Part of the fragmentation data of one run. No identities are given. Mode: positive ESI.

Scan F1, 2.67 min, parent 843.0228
679.003 100
761.027 39
515.007 16
596.974 5

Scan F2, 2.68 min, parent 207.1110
189.163 100
165.145 49
164.167 48
133.138 26
179.213 25
121.133 23
149.189 22
147.155 12
175.013 11
107.047 10
132.138 9
109.098 9
190.189 8
123.017 7
142.950 7
101.075 6
128.164 6
119.154 6

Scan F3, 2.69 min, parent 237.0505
205.112 100
219.086 40
119.053 12
179.186 10
162.054 9
209.248 7
104.112 6
177.161 5
141.171 5
134.933 4
219.912 4
173.150 4
159.112 3
123.035 3

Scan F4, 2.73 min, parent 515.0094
186.996 100
268.999 47
104.992 33

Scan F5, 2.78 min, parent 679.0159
268.999 100
186.996 49
104.992 11

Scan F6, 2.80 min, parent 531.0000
226.988 100
268.999 36
186.996 29
241.004 19
104.992 13
144.985 12
203.174 9
285.178 8
128.954 7
202.970 6
308.993 4
284.973 3
367.182 3

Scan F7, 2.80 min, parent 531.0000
472.917 100
486.949 62
449.022 23
367.104 18
269.029 4

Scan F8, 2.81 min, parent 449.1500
393.087 100
337.025 30
449.147 13
260.993 3

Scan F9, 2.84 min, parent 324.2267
249.210 100
324.227 76

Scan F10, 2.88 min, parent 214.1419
196.191 100
197.151 47
195.183 41
158.099 40
168.162 35
171.070 22
186.183 21
170.074 16
169.067 14
182.235 13
172.179 13
157.077 13
142.176 12
136.152 5
109.140 4
74.019 3

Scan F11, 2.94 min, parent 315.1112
283.109 100
255.114 96
187.113 82
283.013 70
255.160 66
241.098 41
219.041 32
118.987 24
121.066 19
183.061 16
145.851 14
257.085 14
113.947 14
189.870 14
141.941 13

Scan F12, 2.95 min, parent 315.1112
283.093 100
297.081 100
255.147 51
187.123 38
269.119 33
279.210 15
272.973 13
183.124 13
257.234 12
298.232 11
209.168 10
133.143 9
169.106 9
165.058 8
155.044 8
213.108 7
211.014 7
241.238 7

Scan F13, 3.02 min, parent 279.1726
146.064 100
279.175 24
174.149 19
149.024 4

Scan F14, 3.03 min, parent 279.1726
146.011 100
174.157 20
205.032 20
261.165 8
149.088 3

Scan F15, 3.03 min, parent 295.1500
162.041 100
295.151 11

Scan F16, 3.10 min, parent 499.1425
443.080 100
387.017 30
245.094 21
213.009 18
189.032 16
198.993 14
499.142 11
331.087 5

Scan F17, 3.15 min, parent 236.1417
132.093 100
200.155 42
104.061 9

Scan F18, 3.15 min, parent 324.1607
324.161 100
291.129 78
260.109 21
263.134 20
294.150 13
292.135 11
232.114 9
259.102 9
208.128 6
231.107 5
217.103 5
233.123 4
264.140 3
216.097 2

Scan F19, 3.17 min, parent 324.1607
324.165 100
291.124 57
294.135 8
263.181 6
292.124 5
306.226 4
305.231 2
290.254 2
296.170 2
307.143 2

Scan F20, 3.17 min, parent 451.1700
331.131 100
395.103 87
387.194 54
433.155 49
377.092 43
165.032 17
339.040 14
369.183 8
231.079 7
321.029 7
175.016 5
313.120 5
275.069 4
117.010 3

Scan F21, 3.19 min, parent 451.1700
395.132 100
387.215 52
433.156 50
331.130 4

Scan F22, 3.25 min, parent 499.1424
443.080 100
245.094 34
387.017 31
189.032 25
198.993 20
499.142 9
213.008 4

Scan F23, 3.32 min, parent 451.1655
395.076 100
387.157 49
433.117 47
331.230 3

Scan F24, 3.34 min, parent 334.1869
317.122 100
316.150 53
171.159 46
101.118 44
97.132 36
169.119 29
115.067 27
167.081 25
99.136 22
113.040 22
109.109 21
296.241 21
149.095 19
111.089 15
257.084 15
302.216 15
274.064 14
157.172 13

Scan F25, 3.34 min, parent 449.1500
393.087 100
337.025 36
449.146 30
260.993 14

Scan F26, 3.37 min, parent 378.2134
99.044 100
97.065 83
142.099 67
123.080 58
360.109 56
141.092 48
348.071 47
368.439 44
341.274 42
121.103 39
185.204 38
288.874 38
278.734 37
259.309 37
217.094 36
214.998 33
132.825 33
212.078 33

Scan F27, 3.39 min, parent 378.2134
360.262 100
361.149 76
346.292 46
318.019 38
248.199 26
123.047 25
157.189 22
343.363 18
99.081 16
95.104 14
83.108 12
113.055 12
142.179 12
293.100 11
333.809 11
290.185 9
336.382 9
318.947 9

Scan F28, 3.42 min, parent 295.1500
162.041 100
295.151 17
277.217 7

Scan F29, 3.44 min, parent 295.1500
162.019 100
277.182 57
235.044 7
259.183 5
237.103 5
249.176 4
263.154 3

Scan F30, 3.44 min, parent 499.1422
443.080 100
245.095 35
387.017 32
189.032 25
198.993 21
499.142 9

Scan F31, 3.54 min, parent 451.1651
395.081 100
387.175 50
433.137 46
331.117 4

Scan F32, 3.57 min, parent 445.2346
189.031 100
245.094 56
200.989 47
271.206 36
300.144 30
389.011 25
341.021 24
313.159 24
204.938 15
295.188 15
197.076 14
268.313 14
417.787 14
251.133 13
145.106 13
245.953 12
119.148 11
100.961 11

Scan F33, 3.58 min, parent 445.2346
428.265 100
429.095 66
427.355 66
385.038 42
426.736 24
387.137 24
401.024 20
410.174 19
271.171 17
313.203 16
369.210 15
413.288 13
399.291 13
253.242 13
409.251 12
357.097 12
389.213 11
436.898 11

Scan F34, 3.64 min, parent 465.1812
433.145 100
387.191 60
409.124 51
408.306 4
331.122 4

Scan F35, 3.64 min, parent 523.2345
433.154 100
465.186 85
450.107 63
123.081 51
429.132 46
223.093 46
135.087 42
95.086 40
155.177 40
96.954 35
125.054 35
311.736 33
406.738 33
279.310 31
193.921 31

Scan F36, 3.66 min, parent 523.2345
523.229 100
465.071 77
505.188 37
463.093 32
506.209 24
479.025 9
435.196 7
487.231 7
419.118 6
514.153 6
504.209 5
477.242 5
391.079 4
481.081 4
421.185 4
449.235 4
385.032 4
423.265 4

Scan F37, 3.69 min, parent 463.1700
407.103 100
463.167 46
351.040 18
275.009 16

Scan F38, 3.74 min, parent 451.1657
395.041 100
387.174 49
433.121 46
451.168 8
331.090 4

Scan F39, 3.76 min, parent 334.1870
317.135 100
316.206 49
334.187 37
97.127 31
171.135 31
169.144 29
299.186 28
101.048 28
113.115 22
115.075 22
167.101 20
149.091 19
99.013 17
109.112 17
123.097 16
257.237 16
110.996 16
274.146 12

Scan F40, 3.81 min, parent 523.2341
465.151 100
505.112 21
463.164 16
506.099 14
487.316 6
337.308 4
435.238 4
437.653 4
481.038 3
478.800 3

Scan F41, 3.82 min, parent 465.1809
433.152 100
387.182 63
409.119 36
331.132 4
408.248 4

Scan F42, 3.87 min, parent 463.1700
407.103 100
463.166 29
351.040 20
275.009 14

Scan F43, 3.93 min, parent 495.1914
439.105 100
495.197 29
369.193 14

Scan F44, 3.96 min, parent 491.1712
449.118 100
435.111 27
393.080 18

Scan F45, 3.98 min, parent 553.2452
495.200 100
535.307 24
493.257 19
544.503 7
509.161 6
465.314 5
534.564 5
536.441 4
485.202 4
523.392 4
453.221 4
496.141 3
494.236 3
365.175 3
309.220 3

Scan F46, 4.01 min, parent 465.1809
433.168 100
387.174 64
409.104 48
331.196 4
408.113 3

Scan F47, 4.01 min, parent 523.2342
465.150 100
506.261 45
463.113 21
505.306 14

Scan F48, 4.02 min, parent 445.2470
428.395 100
427.255 78
429.227 20
385.245 18
313.349 7
363.144 6
436.935 5

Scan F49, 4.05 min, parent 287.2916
147.031 100
128.038 15
104.034 11
269.210 3

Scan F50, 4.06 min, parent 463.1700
407.103 100
463.166 32
351.040 20
275.009 13

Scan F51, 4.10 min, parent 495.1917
439.115 100
369.172 13
439.878 3

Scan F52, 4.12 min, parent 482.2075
465.129 100
425.123 5
426.155 4
423.132 3

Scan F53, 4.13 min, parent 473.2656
467.383 100
455.138 53
425.469 38
413.131 36
456.272 30
415.050 24
409.198 17
461.732 14
267.115 13
441.181 11
428.827 10
464.776 10
283.198 10
387.226 9
385.243 9
325.088 8
437.357 8
468.085 8

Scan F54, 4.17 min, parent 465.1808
433.159 100
387.210 65
409.127 43
331.149 4
408.206 4

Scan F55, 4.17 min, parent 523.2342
465.145 100
505.270 11
463.205 9
506.206 5
465.822 4
487.183 3

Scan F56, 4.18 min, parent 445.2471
429.138 100
427.255 68
428.203 52
385.121 22
415.240 20
387.169 19
413.139 13
400.170 12
403.128 11
377.343 10
371.083 10
289.148 9
417.145 9
255.196 8
358.990 7
269.206 7
409.334 6
357.250 5

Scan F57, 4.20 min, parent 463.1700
407.103 100
463.166 28
351.040 21
275.009 11

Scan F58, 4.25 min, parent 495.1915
439.124 100
369.190 14

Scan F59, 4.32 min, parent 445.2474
428.976 100
427.448 56
387.197 28
385.158 26
401.457 23
363.055 19
253.217 19
257.206 18
351.169 15
426.448 13
425.137 13
409.300 12
271.212 12
342.426 12
291.172 11
417.372 11
303.363 10
399.305 10

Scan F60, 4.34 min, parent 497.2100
419.212 100
465.196 60
401.216 45
479.217 29
447.183 24
441.159 17
197.077 14
440.175 12

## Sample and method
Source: Homo sapiens
Instrument: LTQ Velos ETD
Method: lipidomics LC-MS/MS positive mode
Material: cerebrospinal fluid
Clinical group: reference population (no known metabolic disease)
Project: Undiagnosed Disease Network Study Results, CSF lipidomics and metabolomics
